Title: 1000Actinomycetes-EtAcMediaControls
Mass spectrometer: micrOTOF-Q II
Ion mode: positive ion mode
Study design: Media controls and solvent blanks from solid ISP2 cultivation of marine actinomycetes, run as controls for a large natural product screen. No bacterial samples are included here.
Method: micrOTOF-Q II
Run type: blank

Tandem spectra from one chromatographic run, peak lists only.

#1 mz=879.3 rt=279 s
{"peak_list": [[172.1, 4], [286.0, 3], [288.0, 2], [471.1, 100], [472.1, 21], [473.1, 49], [474.1, 9], [475.1, 3]]}

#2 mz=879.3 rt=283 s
{"peak_list": [[172.1, 5], [286.0, 6], [288.0, 3], [471.1, 100], [472.1, 21], [473.1, 53], [474.1, 9], [475.1, 3]]}

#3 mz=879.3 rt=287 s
{"peak_list": [[172.1, 8], [471.1, 100], [472.1, 21], [473.1, 54], [474.1, 7], [475.1, 3]]}

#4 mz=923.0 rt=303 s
{"peak_list": [[678.0, 19], [679.0, 9], [790.0, 46], [791.0, 8], [923.0, 100]]}

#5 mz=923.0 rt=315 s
{"peak_list": [[566.0, 20], [678.0, 24], [790.0, 48], [923.0, 100]]}

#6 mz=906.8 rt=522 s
{"peak_list": [[159.0, 5], [227.0, 100], [294.9, 10], [362.9, 78], [363.9, 8], [430.9, 70], [431.9, 7], [498.9, 19], [566.9, 15], [634.9, 9], [702.9, 10], [770.8, 4], [838.8, 7]]}
